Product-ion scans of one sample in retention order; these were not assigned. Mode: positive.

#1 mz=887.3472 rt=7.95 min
70.065/665
155.081/809
217.133/1592
227.019/637
229.154/6265
230.158/686
245.128/2184
261.007/8765
262.010/1047
263.004/886
286.176/2832
330.064/1431
383.228/10000
384.232/1964
399.203/486
530.297/738
627.351/509
887.348/8594

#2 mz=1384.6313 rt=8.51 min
261.007/882
344.182/257
472.238/510
583.321/790
781.455/814
926.494/4387
927.498/1997
928.504/548
1124.632/1653
1125.635/909
1384.635/10000

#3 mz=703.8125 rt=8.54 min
70.066/471
199.025/1186
211.997/353
227.019/1813
229.155/1377
245.983/331
261.007/10000
262.010/1183
263.003/1327
376.068/2120
377.070/358
447.141/1871
448.141/355
474.743/261
475.133/645
573.084/304
703.811/4666

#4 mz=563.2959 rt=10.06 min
70.065/434
72.081/472
118.086/363
171.147/423
227.101/374
344.181/545
370.236/406
398.231/762
459.283/573
487.279/1207
488.281/463
563.293/10000

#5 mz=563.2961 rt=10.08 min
70.065/786
120.082/353
344.181/561
370.236/401
459.283/677
487.278/1281
488.283/479
563.293/10000

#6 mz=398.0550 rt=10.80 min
123.025/412
171.029/366
184.001/260
199.024/3704
200.025/325
211.995/2435
213.000/623
214.011/404
227.019/2118
245.983/1803
261.006/10000
262.010/1299
263.004/709

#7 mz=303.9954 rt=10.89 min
207.989/794
208.999/626
210.004/573
211.012/1467
223.013/2700
239.961/498
240.970/883
241.976/4265
255.993/926
257.000/4973
288.971/569
303.995/10000

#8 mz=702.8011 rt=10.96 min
70.066/123
261.007/131
330.065/1803
331.066/197
332.064/228
344.181/235
358.061/649
429.134/5508
430.137/1152
431.130/731
432.135/148
457.128/540
458.130/160
653.268/426
653.770/352
654.268/251
702.803/10000

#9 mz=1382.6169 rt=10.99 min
330.066/433
429.132/551
457.129/1246
583.323/911
584.328/351
911.385/558
926.499/2666
927.502/1193
1039.445/1917
1040.450/1160
1041.443/510
1382.618/10000

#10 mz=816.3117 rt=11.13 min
70.065/837
126.054/517
195.112/336
263.138/7349
264.142/948
330.065/6133
331.068/638
332.060/694
358.059/1466
360.190/6040
361.195/1268
429.133/10000
430.136/2355
431.129/1210
457.129/649
816.308/9966

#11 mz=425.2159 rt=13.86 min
365.194/526
425.214/10000

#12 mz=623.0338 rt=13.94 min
125.992/1102
269.937/1038
289.943/1722
331.955/2412
351.961/1418
393.971/4004
413.977/2005
415.974/1939
455.989/2498
457.984/1441
475.995/2376
477.991/4856
540.007/6115
541.008/1299
558.019/2628
623.032/10000

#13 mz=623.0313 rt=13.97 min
269.936/1052
289.943/1991
331.953/2505
351.961/2159
353.955/1396
393.968/3823
413.977/2220
415.975/1867
455.986/3573
475.994/3069
477.990/4136
540.006/8607
558.016/2759
623.032/10000

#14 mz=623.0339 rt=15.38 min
125.991/1757
267.942/1571
269.936/1517
289.943/1389
290.927/1354
331.954/2953
333.946/1177
351.959/2296
393.970/4140
413.978/2753
415.973/2162
455.987/3817
475.996/3396
477.990/5191
540.008/9694
541.009/1409
558.017/3274
623.032/10000

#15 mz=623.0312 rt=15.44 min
289.944/1659
290.928/2029
331.954/2861
351.960/1684
393.969/4288
413.978/2617
415.972/2439
455.987/3399
475.993/3141
477.988/4563
540.007/10000
558.016/3346
623.031/9708

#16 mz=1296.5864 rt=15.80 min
637.305/567
638.308/289
659.287/10000
660.290/3948
661.292/620
975.455/236
977.434/1438
977.937/1790
978.438/630
978.937/340
1293.088/399
1293.592/338
1294.104/601
1294.608/304
1296.587/5103

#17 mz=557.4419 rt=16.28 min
85.101/745
95.086/458
109.101/433
112.028/2808
131.001/1616
223.049/2505
245.158/7710
254.163/1034
323.225/2114
341.237/1975
359.248/679
378.289/10000
378.790/4905
379.292/1318
415.273/2251
416.280/648
433.282/461
557.442/7437

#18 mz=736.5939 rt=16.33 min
245.158/241
378.288/2394
378.790/986
381.296/10000
382.300/1586
557.440/1451
557.942/1130
558.443/477

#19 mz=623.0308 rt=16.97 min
115.086/1666
125.991/1397
331.953/2108
393.970/3565
413.978/3297
415.973/2306
455.988/2576
475.994/2318
477.990/3815
540.006/7710
558.016/3245
623.033/10000

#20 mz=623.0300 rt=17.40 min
125.992/1663
289.943/1434
331.955/2133
351.961/1619
393.971/3593
413.976/2834
415.970/1858
455.989/2393
475.993/3193
477.989/4317
540.006/7424
558.018/2859
623.032/10000

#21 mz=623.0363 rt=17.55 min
269.936/1509
331.954/2435
351.957/1746
393.971/4332
413.979/2132
415.973/2570
455.987/2938
475.992/3797
477.989/4018
540.008/8098
558.018/2846
623.031/10000

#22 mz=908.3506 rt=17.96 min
907.348/10000
908.351/5596

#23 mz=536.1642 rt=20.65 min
73.047/2068
147.066/5112
149.045/3530
221.085/1367
281.051/10000
282.052/2693
283.049/905
299.062/5410
300.063/1428
326.967/1351
341.018/814
344.977/803
415.038/789
503.107/2380
504.108/1310
519.139/1630
520.138/1133
536.165/1654

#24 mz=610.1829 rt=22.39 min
73.047/5698
147.066/3696
149.044/2612
221.085/5464
222.087/1015
239.095/2472
266.999/4695
268.000/1123
281.052/3674
282.054/1465
285.009/3142
299.062/3132
326.965/1049
355.070/10000
356.070/2837
357.069/1154
400.983/1652
610.184/6797

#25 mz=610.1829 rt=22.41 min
73.047/6289
147.066/3821
149.045/2747
221.085/5479
222.086/1355
239.095/2373
267.000/4761
268.000/1426
281.052/4219
282.053/958
285.010/3333
286.010/934
299.062/2676
355.070/10000
356.071/2935
357.069/1582
400.985/1605
610.185/6841

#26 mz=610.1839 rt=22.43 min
73.047/6025
147.066/3262
149.045/2413
221.085/5879
222.086/1122
239.095/2339
266.999/4856
268.000/1312
281.052/4187
282.052/814
285.010/2959
286.011/694
299.062/2383
355.070/10000
356.072/3149
357.068/1582
400.987/1198
610.184/6826

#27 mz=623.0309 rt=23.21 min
125.992/774
269.936/1068
289.944/1186
290.927/1355
291.940/939
331.954/1747
351.959/1377
393.971/3376
395.967/891
413.977/1728
415.972/1696
455.989/2411
475.996/3084
477.989/3600
540.005/8107
541.011/1042
558.020/2804
623.031/10000

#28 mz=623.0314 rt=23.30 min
125.992/1126
269.936/978
289.944/1701
290.929/1145
291.940/971
331.953/2815
351.962/1864
353.954/922
393.971/3698
413.975/2760
415.973/2134
455.987/2242
457.981/891
475.995/2490
477.989/4058
540.005/8382
558.016/3610
623.031/10000

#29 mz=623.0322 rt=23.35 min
125.992/1064
269.936/981
289.943/1111
291.940/1086
311.946/913
331.953/2472
351.960/959
393.971/3634
413.979/2004
415.971/1832
455.990/2303
457.984/879
475.994/3011
477.988/2955
540.006/7204
541.010/1000
558.018/2868
623.032/10000

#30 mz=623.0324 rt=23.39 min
125.992/1629
269.937/1166
289.944/2162
309.953/1267
331.955/3411
333.949/1111
349.964/1022
351.958/2104
353.954/1266
393.971/4777
413.977/2582
415.975/2094
455.989/2632
475.994/4027
477.988/5104
540.007/9568
558.018/3491
623.032/10000

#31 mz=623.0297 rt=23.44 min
269.937/1394
287.948/888
289.942/1225
331.955/1754
333.947/928
351.959/1443
393.969/3789
395.972/1064
413.977/2391
415.971/1679
455.986/2179
457.982/1029
475.993/3057
477.990/4396
540.006/8429
541.010/1398
558.018/2671
623.031/10000

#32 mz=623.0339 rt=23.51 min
125.991/1339
267.941/1072
289.944/1342
290.928/954
331.954/2424
351.963/1363
353.955/1136
393.972/4303
413.976/2754
415.973/2460
455.987/2975
457.987/1359
475.994/3097
477.989/5248
540.007/7857
541.011/957
558.015/3111
623.031/10000

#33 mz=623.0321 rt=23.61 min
269.936/978
287.947/794
289.944/1149
290.927/994
291.940/922
331.954/2325
333.947/792
351.961/1636
393.972/3490
413.976/2091
415.972/1864
455.988/2357
457.984/860
475.994/2405
477.991/4912
540.006/6393
558.016/2756
623.031/10000

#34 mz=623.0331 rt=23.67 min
269.935/1148
289.942/1587
290.927/1392
291.939/1381
329.957/886
331.955/2498
351.959/1486
353.952/880
393.971/3452
413.974/2387
415.974/1819
455.988/2341
475.993/3386
477.990/3734
540.005/7318
541.004/816
558.016/3686
623.031/10000

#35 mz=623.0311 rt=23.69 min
125.991/1413
269.935/1012
289.944/2516
311.945/1418
331.952/3119
351.961/1738
353.955/1202
373.964/1021
393.971/3967
413.976/2616
415.971/2747
455.989/2016
457.985/1130
475.994/3384
477.990/4455
540.006/8562
558.015/4032
623.032/10000

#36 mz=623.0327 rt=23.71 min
125.991/1101
289.941/2086
291.937/1000
331.953/2025
333.951/911
351.959/1339
353.956/1026
393.972/2801
413.975/2530
415.973/1632
455.990/3012
457.986/1118
475.994/2824
477.991/3694
540.006/7922
541.007/1139
558.015/2387
623.030/10000

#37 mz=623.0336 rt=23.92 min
269.936/1147
289.944/1026
291.938/995
331.952/2217
333.949/1029
349.965/983
351.960/1882
373.967/937
393.969/4372
413.976/1939
415.972/1762
455.988/2233
475.993/2889
477.991/4352
540.007/7496
541.011/950
558.017/2286
623.031/10000

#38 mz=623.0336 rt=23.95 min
125.991/1278
269.936/1523
274.933/1026
289.944/1903
290.928/1189
329.959/1079
331.956/2339
351.960/1703
373.963/1027
393.970/4168
413.978/2433
415.973/2373
455.988/3149
475.996/3539
477.991/4409
540.007/7939
558.017/3080
623.031/10000

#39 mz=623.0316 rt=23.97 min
125.992/1046
269.938/1139
289.943/1646
290.928/1220
331.952/2389
333.950/879
351.961/1340
353.958/992
393.971/3746
413.978/2562
415.972/1874
455.987/2149
475.993/2827
477.990/3992
540.007/8373
541.012/886
558.018/2821
623.032/10000

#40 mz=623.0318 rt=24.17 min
269.935/1542
289.942/1880
291.939/1485
311.946/1047
329.956/1211
331.954/3002
351.962/2110
353.956/1049
393.970/4918
413.975/2455
415.970/2684
455.988/3020
475.995/4023
477.988/4473
540.006/8564
541.008/1278
558.015/3891
623.031/10000

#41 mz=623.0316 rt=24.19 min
125.992/1404
269.939/1786
289.946/1300
290.928/1117
291.937/1172
311.947/954
331.955/2333
351.961/1393
393.970/4192
413.978/2629
415.976/1966
455.989/3214
475.994/3194
477.990/3922
540.006/8037
541.007/1470
558.016/2967
623.030/10000

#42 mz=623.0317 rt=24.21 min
269.938/1554
289.944/2141
290.926/1029
331.955/2216
333.947/1099
351.957/1858
353.953/1251
373.965/1084
393.971/4803
413.977/2776
415.974/2583
455.988/2660
475.993/3248
477.990/5462
540.006/9308
541.009/1106
558.018/3402
623.032/10000

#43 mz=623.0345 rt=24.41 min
125.992/1576
269.939/1718
289.942/2138
291.940/1682
331.954/3448
333.949/1377
351.960/2598
353.956/1342
393.971/5166
413.979/3269
415.973/1487
455.986/2890
475.993/3592
477.990/4774
540.007/10000
541.012/1460
558.019/3667
623.032/9174

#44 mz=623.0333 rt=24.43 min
125.991/1396
289.946/1478
331.953/2049
351.964/1417
393.970/4077
413.979/2464
415.974/2011
455.987/3487
457.985/1455
475.994/3615
477.992/4281
540.006/8896
558.017/3418
623.032/10000

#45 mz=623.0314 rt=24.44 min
269.936/1304
331.953/2193
351.960/1635
393.972/2531
413.977/1335
415.973/2263
455.989/2547
475.994/2519
477.990/4008
540.007/7206
541.008/1325
558.018/2868
623.031/10000

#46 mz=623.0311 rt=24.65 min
125.991/1630
267.941/1337
269.936/1260
289.943/2286
291.938/1438
331.953/2713
351.960/1789
353.959/1651
393.971/4657
413.977/3229
415.975/2845
455.990/2727
457.981/1584
475.995/3892
477.990/4378
540.007/10000
558.019/2950
623.032/7963

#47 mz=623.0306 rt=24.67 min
125.993/1076
269.937/1573
289.942/1403
290.927/1116
291.939/1254
329.956/1005
331.955/3378
351.960/1642
373.964/1090
393.971/4895
413.980/2561
415.972/2028
455.990/3077
475.993/4064
477.991/4579
540.007/8721
558.019/3146
623.034/10000

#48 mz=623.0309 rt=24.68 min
125.993/1132
186.964/959
267.942/1001
269.936/1307
289.945/1775
331.953/3500
333.952/1340
351.959/1559
373.965/1143
393.972/5063
413.978/2655
415.971/1964
455.988/2718
475.996/3274
477.992/4015
540.007/8843
558.018/2386
623.033/10000

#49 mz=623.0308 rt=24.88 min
125.992/1397
269.937/1986
289.942/2507
290.926/1610
331.954/2853
333.948/1593
351.961/2426
353.960/1470
373.964/1520
393.971/4629
413.978/3184
415.973/3061
455.988/2994
475.994/3668
477.990/5049
540.005/9120
558.017/3436
623.031/10000

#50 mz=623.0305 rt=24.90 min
125.992/1752
269.939/1144
289.945/1877
329.961/1228
331.953/2058
333.949/1082
351.960/1942
393.973/4131
413.978/2375
415.973/3300
455.988/3069
457.983/1039
475.994/3166
477.992/4534
540.008/10000
541.013/1468
558.018/2642
623.032/9431

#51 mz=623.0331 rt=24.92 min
125.991/1011
269.939/1409
289.944/1864
331.954/2404
351.962/2066
393.972/4080
413.979/2578
415.971/2030
455.987/3242
475.996/3702
477.991/4500
540.007/7800
558.017/3568
623.033/10000

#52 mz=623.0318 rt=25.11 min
269.938/1349
289.942/1651
290.926/1245
331.953/2238
351.960/2147
353.956/1399
393.973/4519
413.978/3152
415.971/2136
455.989/3216
457.983/975
475.993/3630
477.990/4320
540.006/8978
541.010/1420
558.017/2897
623.032/10000

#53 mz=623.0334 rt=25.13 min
287.947/1319
289.947/2121
290.927/1972
331.954/2678
351.960/1870
393.971/5046
395.968/1561
413.977/3535
415.973/2317
455.988/3192
475.995/5192
477.989/4008
540.006/9218
558.015/3348
623.031/10000

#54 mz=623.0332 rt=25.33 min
269.936/1854
289.944/2051
290.929/1655
291.940/1343
331.954/3700
333.949/1162
351.962/2637
353.955/1563
393.971/6030
413.975/2715
415.971/2479
455.989/4011
475.994/4061
477.989/5985
540.007/10000
541.008/1201
558.015/4015
623.033/9445

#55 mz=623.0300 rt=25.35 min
125.991/1543
269.937/1446
289.944/2182
290.931/1473
291.937/1461
331.955/3227
333.951/972
351.961/1837
353.956/1173
393.970/3470
413.975/3576
415.971/2441
455.988/3241
475.992/3551
477.988/5179
540.007/9027
558.017/2953
623.032/10000

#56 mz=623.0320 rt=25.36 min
125.992/935
269.936/999
274.935/922
287.950/793
289.945/1475
331.952/1705
333.951/842
351.962/1848
393.969/2621
413.976/2221
415.974/1943
455.987/2818
457.985/925
475.994/2506
477.989/3572
540.006/7836
558.016/2652
623.032/10000

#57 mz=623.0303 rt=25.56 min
125.990/1174
289.942/2801
290.926/1585
291.937/1254
311.946/1356
331.953/2983
351.961/2635
353.954/1162
393.970/5293
413.978/2991
415.974/2158
455.987/3400
457.987/1250
475.992/3414
477.989/4664
540.006/9108
558.017/3153
623.030/10000

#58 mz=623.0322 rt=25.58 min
125.991/1018
289.943/2708
331.955/1602
351.960/1779
393.971/3333
413.981/1920
415.971/1395
455.988/2840
475.992/3007
477.989/3747
540.007/6770
558.019/1918
623.031/10000

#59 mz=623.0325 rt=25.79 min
125.991/1449
287.948/1192
289.944/1696
291.940/1400
329.959/1183
331.954/2450
351.960/1520
353.953/1290
373.964/1193
393.972/5000
413.977/2649
415.973/2176
455.989/3166
475.993/3309
477.991/4937
540.006/9513
558.018/4000
623.031/10000

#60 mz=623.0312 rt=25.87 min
269.935/1126
287.948/934
289.942/1759
290.927/1049
291.938/794
331.954/2477
351.960/1585
353.959/1293
393.970/3534
413.978/2658
415.972/1700
455.990/2479
475.995/2565
477.990/3941
540.005/7328
558.014/3532
623.031/10000

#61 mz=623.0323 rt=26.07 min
289.944/1421
331.955/1674
351.960/1108
393.970/3184
413.977/1640
415.973/1455
455.987/2009
475.995/2350
477.990/3744
540.005/7496
558.015/2357
623.030/10000

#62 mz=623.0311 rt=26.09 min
269.938/1534
289.942/2119
331.955/2015
351.958/1535
393.970/5315
413.980/2502
415.970/2052
455.989/2523
457.981/1393
475.995/2762
477.990/4757
540.005/9958
558.019/3317
623.032/10000

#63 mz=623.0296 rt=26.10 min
125.992/1523
269.942/1629
289.944/2102
290.925/1636
311.950/1584
331.953/2980
333.950/1274
351.959/1570
393.971/4846
395.968/1237
413.978/3216
415.974/3040
455.990/3358
475.993/4192
477.990/6060
540.006/10000
558.015/3322
623.031/9574

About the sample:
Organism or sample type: Burkholderia
Acquired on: impact
Preparation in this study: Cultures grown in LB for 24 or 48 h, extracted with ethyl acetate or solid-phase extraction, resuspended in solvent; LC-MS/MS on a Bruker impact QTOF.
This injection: extract: solid-phase extraction; time: 24 h; strain: Burkholderia cenocepacia J2315; medium: LB
Study: Burkholderia trimethoprim LB
